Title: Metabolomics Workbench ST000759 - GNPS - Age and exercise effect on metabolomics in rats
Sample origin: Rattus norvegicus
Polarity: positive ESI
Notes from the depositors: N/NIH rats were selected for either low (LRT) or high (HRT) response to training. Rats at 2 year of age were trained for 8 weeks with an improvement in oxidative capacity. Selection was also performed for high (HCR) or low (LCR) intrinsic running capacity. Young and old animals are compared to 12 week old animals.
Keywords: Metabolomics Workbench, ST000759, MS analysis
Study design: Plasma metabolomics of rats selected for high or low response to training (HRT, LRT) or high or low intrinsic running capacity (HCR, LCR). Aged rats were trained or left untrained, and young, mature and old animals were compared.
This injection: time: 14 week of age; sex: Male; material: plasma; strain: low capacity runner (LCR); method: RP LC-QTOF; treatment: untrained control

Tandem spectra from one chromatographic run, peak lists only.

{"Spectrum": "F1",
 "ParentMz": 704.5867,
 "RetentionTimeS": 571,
 "mz": [135.1170, 147.1164, 161.1306, 173.1341, 175.1488, 184.0717, 189.1623, 201.1650, 203.1845, 215.1798, 229.1969, 243.2100, 259.2408, 273.2594, 287.2361, 287.2745, 301.2146, 319.2290, 367.3362, 369.3513, 385.3375, 388.3776, 663.5646, 669.5759, 669.6642, 686.6744, 687.5687, 687.6567],
 "intensity": [2, 4, 3, 1, 3, 5, 2, 2, 2, 2, 2, 2, 2, 3, 4, 2, 6, 4, 3, 100, 1, 3, 2, 4, 19, 2, 13, 2]}

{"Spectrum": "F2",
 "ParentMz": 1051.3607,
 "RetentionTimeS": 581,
 "mz": [88.1122, 100.1152, 102.1263, 184.0776, 622.4791, 821.6544, 948.6925, 966.6397, 1007.5474, 1016.8561, 1051.3572],
 "intensity": [16, 3, 1, 15, 3, 2, 6, 6, 8, 8, 100]}

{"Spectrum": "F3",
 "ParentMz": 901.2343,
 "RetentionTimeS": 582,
 "mz": [573.4917, 577.5280, 594.7565, 595.7622, 596.7760, 597.7784, 598.7589, 598.7822, 598.8002, 611.8734, 612.8851, 613.8668, 613.8844, 619.5363, 901.2358],
 "intensity": [1, 1, 1, 3, 19, 12, 1, 2, 1, 2, 15, 1, 1, 1, 100]}

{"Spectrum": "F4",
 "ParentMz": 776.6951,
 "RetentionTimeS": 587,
 "mz": [88.1125, 102.1296, 133.0846, 177.1088, 184.0734, 265.1583, 547.3414, 591.3516, 591.3778, 716.4467, 759.7525, 776.6883],
 "intensity": [18, 1, 1, 2, 3, 1, 1, 5, 1, 1, 1, 100]}

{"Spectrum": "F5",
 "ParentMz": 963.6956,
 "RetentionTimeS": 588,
 "mz": [88.1128, 89.1153, 291.2327, 347.1937, 573.4881, 597.4841, 599.5033, 617.5172, 647.4775, 648.4992, 650.5215, 655.4879, 661.4799, 897.6861, 946.7446, 946.8021, 960.7372],
 "intensity": [100, 8, 8, 5, 8, 7, 13, 6, 5, 6, 12, 12, 6, 6, 8, 6, 6]}

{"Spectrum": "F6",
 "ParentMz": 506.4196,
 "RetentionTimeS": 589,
 "mz": [74.1002, 88.1126, 102.1303, 116.1435],
 "intensity": [5, 27, 7, 100]}

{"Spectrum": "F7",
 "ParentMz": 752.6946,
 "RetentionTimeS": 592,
 "mz": [88.1123, 89.1131, 313.2688, 339.2904, 366.2488, 475.3309, 717.6816, 752.6867],
 "intensity": [25, 1, 1, 1, 1, 1, 10, 100]}

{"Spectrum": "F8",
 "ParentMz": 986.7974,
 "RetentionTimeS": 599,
 "mz": [59.0622, 88.1125, 601.5269, 624.5002, 637.5002, 638.4949, 638.5231, 639.5293, 640.5068, 651.5284, 688.5549, 899.7150, 901.7186, 901.7767, 904.7130, 904.7405, 926.6662, 926.7084, 926.7446, 928.7218, 928.7440, 951.8060, 969.7678, 986.8049],
 "intensity": [1, 1, 2, 1, 1, 1, 2, 1, 1, 1, 1, 1, 39, 1, 2, 2, 1, 3, 8, 2, 2, 1, 2, 100]}

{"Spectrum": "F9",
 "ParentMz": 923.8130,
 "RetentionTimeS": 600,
 "mz": [312.2382, 313.2509, 338.2770, 339.2828, 575.5013, 576.5051, 577.5088, 578.5122, 599.5031, 600.5058, 601.5148, 602.5190, 603.5243, 604.5275, 622.4896, 623.4953, 624.5041, 625.5134, 626.5181, 627.5200, 628.5392, 648.5070, 649.5118, 650.5176, 651.5305, 652.5296, 888.7453, 906.7556],
 "intensity": [5, 5, 5, 5, 24, 74, 100, 59, 6, 16, 20, 41, 51, 37, 9, 19, 32, 38, 46, 4, 5, 8, 23, 30, 6, 8, 6, 91]}

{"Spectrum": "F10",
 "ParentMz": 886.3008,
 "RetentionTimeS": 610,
 "mz": [287.2498, 299.2468, 563.5056, 564.5095, 575.5037, 576.5102, 580.8272, 581.8354, 582.8414, 586.5079, 587.5057, 589.5140, 597.4948, 601.5195, 612.5043, 612.8904, 613.8898, 614.8970, 625.5312, 626.5190, 867.8295, 868.7409, 877.7264, 886.2979],
 "intensity": [1, 1, 2, 3, 1, 1, 5, 54, 4, 1, 1, 2, 1, 1, 2, 2, 26, 3, 1, 2, 1, 1, 5, 100]}

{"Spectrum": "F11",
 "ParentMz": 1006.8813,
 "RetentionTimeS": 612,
 "mz": [88.1127, 100.1124, 102.1282, 905.7484, 1006.8764],
 "intensity": [2, 1, 17, 1, 100]}

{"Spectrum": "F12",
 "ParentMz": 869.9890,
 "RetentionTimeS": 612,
 "mz": [88.1141, 184.0717, 782.5602, 782.5927, 786.5870],
 "intensity": [46, 33, 100, 51, 68]}
